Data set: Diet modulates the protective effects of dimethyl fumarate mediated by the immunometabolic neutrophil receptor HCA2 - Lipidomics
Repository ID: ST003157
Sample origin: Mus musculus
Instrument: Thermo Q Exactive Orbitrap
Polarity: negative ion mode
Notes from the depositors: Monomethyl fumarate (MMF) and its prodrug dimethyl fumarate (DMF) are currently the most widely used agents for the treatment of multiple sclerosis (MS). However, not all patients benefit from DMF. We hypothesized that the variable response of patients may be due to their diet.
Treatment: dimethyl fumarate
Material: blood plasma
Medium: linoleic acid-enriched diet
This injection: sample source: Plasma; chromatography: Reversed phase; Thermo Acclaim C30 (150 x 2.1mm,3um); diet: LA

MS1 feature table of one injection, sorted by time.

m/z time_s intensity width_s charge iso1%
1096.722 1055 1.3e5 10 1 75
1164.709 1055 1.3e5 10 1 65
378.155 1055 1.2e5 12 1 30
1300.684 1055 9.8e4 10 1 71
1232.695 1055 9.2e4 10 1 62
1368.671 1055 7.2e4 10 1 82
1213.769 1055 4.2e4 16 - -
405.191 1055 3.6e4 14 - -
986.763 1058 7.1e5 15 1 67
1123.787 1058 2.2e5 22 1 79
316.949 1058 1.6e5 15 - -
678.645 1058 1.5e5 12 1 47
1054.747 1058 1.5e5 12 1 75
1122.734 1058 9.9e4 12 - -
812.658 1058 9.6e4 15 1 42
900.712 1058 9.2e4 28 1 65
1190.722 1058 8.0e4 12 - -
1258.710 1058 6.8e4 12 1 49
1326.699 1058 5.7e4 10 - -
477.470 1058 5.4e4 13 - -
442.896 1058 5.3e4 15 - -
1060.776 1058 5.1e4 21 - -
1394.688 1058 4.6e4 12 1 55
651.540 1058 4.4e4 11 - -
636.832 1058 3.9e4 19 - -
1009.753 1058 3.9e4 12 - -
568.843 1058 3.8e4 15 - -
1048.765 1060 1.1e5 13 1 56
545.458 1060 5.2e4 11 - -
834.646 1063 7.4e4 11 1 70
626.363 1063 4.1e4 11 - -
786.643 1065 3.8e5 19 1 47
982.799 1065 2.1e5 11 - -
1149.802 1065 1.6e5 25 1 74
720.656 1065 1.2e5 14 1 49
984.801 1065 4.7e4 13 - -
1038.865 1065 4.6e4 11 1 77
1009.802 1065 4.4e4 14 - -
682.640 1067 7.3e5 11 1 50
636.634 1067 4.3e5 11 1 47
672.611 1067 1.8e5 11 1 47
699.630 1067 1.7e5 11 1 46
652.629 1067 9.5e4 8 1 34
854.632 1067 8.3e4 16 1 61
674.649 1067 6.1e4 11 1 49
936.748 1067 5.9e4 13 1 52
922.621 1067 5.6e4 16 1 42
1217.794 1067 4.2e4 30 1 88
990.608 1067 3.9e4 16 1 59
1008.814 1069 7.1e4 11 - -
1024.765 1071 3.6e4 20 - -
743.655 1073 8.4e4 13 1 47
942.680 1073 4.9e4 18 1 64
1010.670 1073 3.8e4 16 - -
680.659 1076 4.3e5 13 1 45
726.664 1076 4.0e5 13 1 50
874.693 1076 2.7e5 22 1 47
716.635 1076 1.4e5 13 1 41
1064.815 1076 1.2e5 40 - -
836.657 1076 9.9e4 13 1 50
1044.833 1076 4.6e4 10 - -
808.615 1078 5.0e5 10 1 64
738.664 1078 4.6e5 13 1 48
762.625 1078 2.8e5 10 1 52
810.537 1078 2.7e5 12 1 52
708.653 1078 2.4e5 13 1 52
1344.274 1078 2.0e5 8 1 95
1334.245 1078 2.0e5 8 1 98
942.815 1078 1.7e5 10 1 76
776.576 1078 1.3e5 10 1 46
793.554 1078 9.8e4 10 1 42
771.664 1078 9.2e4 10 1 43
728.558 1078 9.2e4 12 1 44
924.710 1078 6.2e4 18 1 69
392.390 1078 5.2e4 10 - -
783.526 1078 4.2e4 10 - -
954.755 1078 3.9e4 9 - -
1004.772 1080 2.1e5 14 1 63
776.544 1080 1.8e5 14 1 48
1072.757 1080 5.7e4 9 1 69
858.683 1080 4.7e4 57 - -
884.723 1081 2.4e5 10 1 58
1125.801 1081 5.2e4 15 - -
952.710 1081 3.8e4 15 1 56
1172.851 1081 3.8e4 19 1 92
887.727 1083 2.0e5 18 1 62
890.691 1083 1.4e5 23 1 57
838.717 1083 8.9e4 10 1 42
1030.788 1083 8.1e4 12 1 66
955.715 1083 5.3e4 21 1 50
974.763 1083 3.9e4 21 1 81
758.610 1083 3.7e4 10 - -
958.678 1083 3.6e4 20 1 48
916.707 1088 3.0e5 19 1 60
1052.682 1088 4.3e4 17 1 55
980.776 1090 6.8e4 13 1 59
984.695 1090 6.1e4 20 1 67
988.780 1092 5.5e5 13 - -
1012.779 1094 5.4e5 12 1 67
1080.765 1094 1.2e5 12 1 72
1193.804 1094 7.7e4 19 1 63
1148.753 1094 6.2e4 12 1 61
1216.737 1094 5.1e4 12 1 68
1284.724 1094 4.1e4 12 1 75
1126.807 1094 3.9e4 29 1 58
985.754 1094 3.5e4 10 - -
1011.769 1096 9.6e4 12 - -
1038.794 1099 1.3e5 17 1 70
810.633 1099 6.2e4 9 1 63
812.556 1099 3.9e4 9 - -
650.649 1100 7.1e5 12 1 45
686.626 1100 3.9e5 12 1 52
713.645 1100 3.6e5 12 1 46
868.745 1100 1.6e5 9 1 63
666.644 1100 6.8e4 12 1 46
1026.828 1100 5.0e4 15 1 73
792.714 1100 4.5e4 9 1 47
491.486 1100 3.8e4 12 - -
814.553 1100 3.6e4 9 1 48
794.627 1102 1.8e5 10 1 54
740.682 1102 1.6e5 15 1 48
886.740 1102 4.2e4 10 - -
1061.785 1102 3.8e4 13 1 97
773.650 1104 3.5e4 7 - -
1151.820 1105 1.6e5 19 1 66
694.676 1105 1.4e5 14 1 48
730.653 1105 4.7e4 14 1 55
1219.807 1105 3.7e4 15 1 72
1011.821 1107 2.0e5 24 1 66
985.800 1107 8.2e4 15 - -
1215.785 1107 3.7e4 30 1 57
1002.785 1107 3.6e4 14 - -
662.649 1109 7.0e5 9 1 45
698.626 1109 4.1e5 9 1 53
725.645 1109 3.6e5 9 1 46
1056.767 1109 3.0e5 12 1 67
938.764 1109 1.8e5 12 1 65
1124.754 1109 1.5e5 12 1 71
1192.741 1109 1.2e5 12 1 74
1328.715 1109 9.6e4 12 1 76
1260.727 1109 9.1e4 12 1 75
1396.701 1109 7.0e4 15 1 60
1464.688 1109 5.5e4 12 1 82
1532.674 1109 4.9e4 11 1 71
752.681 1109 4.6e4 9 - -
1032.761 1109 4.3e4 19 1 62
824.554 1109 4.2e4 9 - -
1037.783 1109 3.8e4 20 - -
1080.811 1109 3.8e4 19 - -
1600.664 1109 3.7e4 12 1 62
537.528 1109 3.5e4 133 - -
724.686 1109 3.5e4 11 - -
1014.794 1111 3.3e5 28 1 70
964.779 1111 1.6e5 19 1 74
1082.778 1111 7.5e4 25 1 69
812.658 1111 5.6e4 17 1 59
822.633 1111 4.6e4 7 1 66
1026.778 1111 4.2e4 13 1 61
1218.752 1111 4.2e4 40 1 70
1150.766 1111 4.0e4 28 - -
1286.740 1111 3.6e4 23 - -
870.760 1112 5.2e4 12 - -
844.745 1112 4.5e4 9 - -
1010.834 1115 2.9e5 12 - -
1078.829 1115 1.1e5 21 - -
986.801 1115 9.7e4 35 - -
1000.813 1115 7.7e4 23 - -
768.903 1115 6.0e4 170 - -
1079.809 1115 6.0e4 22 - -
361.164 1118 5.3e5 13 1 19
452.925 1118 4.7e5 14 1 7
316.949 1118 2.4e5 14 - -
384.937 1118 2.2e5 14 - -
537.903 1118 1.4e5 18 - -
378.154 1118 1.2e5 13 1 34
562.901 1118 1.0e5 14 - -
743.602 1118 8.6e4 13 - -
700.915 1118 7.9e4 145 - -
496.951 1118 7.7e4 18 - -
442.896 1118 7.0e4 14 - -
679.570 1118 6.0e4 10 - -
619.907 1118 5.5e4 25 - -
604.873 1118 5.3e4 14 - -
1146.819 1118 5.2e4 23 - -
311.203 1118 5.1e4 260 - -
714.930 1118 5.1e4 131 - -
582.883 1118 5.0e4 14 - -
672.861 1118 4.9e4 21 - -
739.897 1118 4.8e4 24 1 44
494.913 1118 4.8e4 16 - -
966.783 1118 4.6e4 19 1 50
636.832 1118 4.6e4 18 - -
558.890 1118 4.6e4 16 - -
646.943 1118 4.5e4 35 - -
940.773 1118 4.5e4 21 1 59
1002.799 1118 4.4e4 23 1 81
650.871 1118 4.3e4 16 - -
374.908 1118 4.2e4 14 - -
595.862 1118 4.2e4 16 - -
514.895 1118 3.7e4 16 - -
1037.839 1118 3.6e4 18 - -
718.860 1118 3.5e4 18 - -
756.835 1118 3.5e4 19 - -
580.869 1121 1.2e5 14 - -
568.843 1121 5.3e4 14 - -
762.853 1121 4.7e4 19 - -
740.853 1121 4.6e4 19 - -
398.952 1121 4.4e4 14 - -
898.830 1121 4.1e4 21 - -
945.679 1121 3.9e4 10 - -
576.917 1121 3.8e4 14 - -
688.847 1121 3.8e4 16 - -
662.872 1121 3.7e4 16 - -
536.885 1121 3.6e4 13 - -
620.860 1121 3.6e4 14 - -
594.884 1121 3.5e4 16 - -
814.674 1124 8.9e4 16 1 59
758.873 1124 5.1e4 23 - -
1174.870 1127 6.1e4 15 1 67
1032.810 1129 5.4e4 14 1 70
680.661 1131 1.2e5 8 1 53
710.672 1131 9.3e4 11 1 43
913.431 1131 4.9e4 10 1 43
664.666 1131 4.1e4 8 - -
505.503 1132 2.6e5 10 1 35
573.491 1132 7.0e4 8 1 44
1049.407 1132 5.4e4 10 1 44
981.418 1132 4.8e4 10 1 47
777.455 1132 4.6e4 10 1 40
845.443 1132 3.8e4 10 1 43
738.703 1135 5.5e4 12 1 55
722.672 1139 2.5e5 11 1 51
676.666 1139 1.3e5 10 1 44
712.643 1139 8.4e4 10 1 53
739.663 1139 6.5e4 10 1 55
1016.812 1141 3.6e5 13 1 68
1084.799 1141 8.2e4 13 1 79
731.603 1141 6.4e4 10 1 54
1152.787 1141 5.1e4 26 - -
1220.774 1141 4.1e4 13 1 69
1288.762 1141 3.7e4 12 1 72
1040.810 1143 1.6e5 11 1 67
1150.870 1143 7.3e4 16 1 70
902.728 1143 6.3e4 26 1 58
1108.795 1143 3.6e4 14 1 73
1039.800 1145 6.3e4 14 - -
887.704 1147 7.1e4 10 1 67
1176.886 1148 5.8e4 21 1 78
820.746 1151 8.3e4 11 1 55
846.762 1153 7.3e4 12 1 60
1043.831 1153 6.1e4 39 - -
918.723 1153 5.5e4 24 1 56
896.777 1153 3.6e4 9 1 73
1018.824 1155 1.4e5 32 - -
1086.814 1155 4.4e4 34 - -
966.795 1156 1.6e5 11 1 66
1034.781 1156 3.9e4 11 1 74
724.687 1156 3.8e4 11 1 46
992.812 1158 9.0e4 19 1 66
1013.832 1159 9.0e4 21 1 74
1064.878 1159 6.8e4 13 1 72
822.761 1159 5.4e4 11 1 50
768.714 1159 5.2e4 14 1 52
722.708 1159 4.0e4 14 1 51
1039.856 1161 8.6e4 14 1 65
1038.863 1161 7.4e4 11 - -
848.776 1161 3.7e4 24 - -
999.727 1164 3.0e5 8 1 71
1090.892 1164 5.3e4 13 1 69
519.517 1164 4.2e4 9 - -
968.805 1169 6.0e4 25 1 66
656.888 1170 9.7e5 23 1 11
602.916 1170 5.7e5 22 1 11
452.924 1170 4.6e5 15 1 8
534.927 1170 4.3e5 20 - -
670.904 1170 4.2e5 26 1 13
578.871 1170 3.4e5 20 1 10
646.859 1170 3.0e5 36 1 10
510.883 1170 2.8e5 18 1 8
316.948 1170 2.2e5 20 - -
384.936 1170 2.1e5 18 - -
466.940 1170 1.7e5 20 - -
630.888 1170 1.5e5 76 1 11
698.875 1170 1.5e5 76 1 23
378.154 1170 1.3e5 15 - -
660.875 1170 1.2e5 23 - -
673.879 1170 1.2e5 127 - -
562.900 1170 1.1e5 18 - -
564.938 1170 1.1e5 23 - -
616.931 1170 1.1e5 26 - -
701.104 1170 8.8e4 23 - -
716.844 1170 8.3e4 77 - -
524.898 1170 8.0e4 20 - -
1019.830 1170 7.8e4 18 - -
548.943 1170 7.5e4 20 - -
644.904 1170 7.2e4 20 - -
469.914 1170 5.5e4 18 - -
626.877 1170 5.3e4 20 - -
494.912 1170 5.1e4 20 - -
636.831 1170 5.1e4 23 - -
398.952 1170 5.0e4 18 - -
551.918 1170 4.6e4 22 - -
687.894 1170 4.6e4 30 - -
690.885 1170 4.5e4 51 - -
536.885 1170 3.9e4 15 - -
330.964 1170 3.7e4 18 - -
514.895 1170 3.7e4 15 - -
351.135 1170 3.5e4 18 - -
527.873 1170 3.5e4 20 - -
724.875 1174 6.7e5 82 1 13
738.891 1174 3.6e5 76 - -
605.890 1174 1.5e5 22 1 14
766.864 1174 1.2e5 60 - -
632.927 1174 1.1e5 25 1 18
592.887 1174 1.1e5 22 - -
684.918 1174 1.0e5 22 - -
712.892 1174 7.2e4 134 - -
442.895 1174 6.9e4 18 - -
694.865 1174 5.5e4 22 - -
905.067 1174 4.8e4 126 1 30
782.917 1174 4.7e4 117 - -
594.883 1174 4.5e4 15 - -
730.861 1174 4.4e4 23 - -
374.907 1174 3.9e4 15 - -
620.859 1174 3.9e4 18 - -
578.954 1174 3.7e4 18 - -
1117.897 1174 3.5e4 18 1 58
792.863 1176 4.6e5 81 1 16
806.880 1176 2.5e5 144 - -
714.846 1176 2.5e5 76 - -
728.862 1176 1.2e5 76 - -
752.906 1176 8.4e4 76 - -
741.867 1176 8.4e4 72 1 34
809.855 1176 7.6e4 119 - -
780.880 1176 7.3e4 69 - -
686.427 1176 6.1e4 11 - -
830.841 1176 4.8e4 48 - -
852.820 1176 4.4e4 56 - -
1202.898 1176 4.3e4 18 1 82
824.822 1176 4.0e4 28 - -
688.846 1176 4.0e4 20 - -
860.852 1179 3.3e5 54 1 15
874.867 1179 2.1e5 54 1 18
782.834 1179 1.9e5 77 1 12
942.856 1179 1.7e5 54 - -
850.822 1179 1.2e5 54 - -
834.852 1179 9.7e4 57 1 23
932.826 1179 8.9e4 51 1 19
848.868 1179 7.9e4 52 - -
902.841 1179 7.4e4 51 1 32
888.884 1179 6.1e4 56 1 22
836.891 1179 5.0e4 59 - -
984.845 1179 5.0e4 51 - -
755.882 1179 4.6e4 53 - -
850.906 1179 4.1e4 74 - -
826.860 1179 4.0e4 59 - -
920.806 1179 4.0e4 48 - -
1038.816 1179 3.9e4 51 - -
876.835 1179 3.8e4 51 - -
772.808 1179 3.8e4 46 - -
663.850 1179 3.6e4 54 - -
1268.777 1179 3.5e4 76 - -
996.827 1182 1.7e5 52 - -
1044.843 1182 9.1e4 34 1 59
1132.802 1182 5.8e4 79 1 31
916.857 1182 5.5e4 51 - -
877.842 1182 5.1e4 57 1 45
904.880 1182 4.4e4 52 1 33
1214.808 1182 4.0e4 71 - -
1200.792 1182 3.7e4 72 - -
1178.901 1186 7.2e4 19 1 64
533.533 1192 2.0e5 10 1 41
1046.856 1192 4.0e4 37 - -
601.521 1192 3.9e4 10 - -
1092.907 1195 4.7e5 11 1 73
1160.895 1195 1.3e5 13 1 77
1082.880 1195 9.4e4 11 1 80
874.793 1195 9.0e4 11 1 67
848.776 1195 7.8e4 13 1 56
994.825 1195 6.6e4 13 1 70
1118.924 1198 1.3e5 10 - -
1109.897 1198 5.3e4 13 1 87
1066.892 1201 2.0e5 10 1 78
1134.879 1201 4.7e4 10 1 70
997.832 1205 4.4e4 49 - -
892.810 1205 3.6e4 57 - -
1119.912 1208 1.7e5 26 1 66
1187.899 1208 4.9e4 26 1 78
1002.852 1213 1.1e5 11 1 74
378.153 1216 1.4e5 55 - -
565.126 1216 1.2e5 57 1 19
1080.904 1216 1.1e5 11 1 81
633.114 1216 9.2e4 41 - -
535.930 1216 4.8e4 33 - -
1145.922 1216 3.6e4 25 1 73
976.844 1219 4.5e4 16 - -
1106.919 1219 4.2e4 16 - -
374.907 1219 3.8e4 36 - -
1390.053 1221 9.7e4 19 1 79
769.091 1221 6.8e4 86 - -
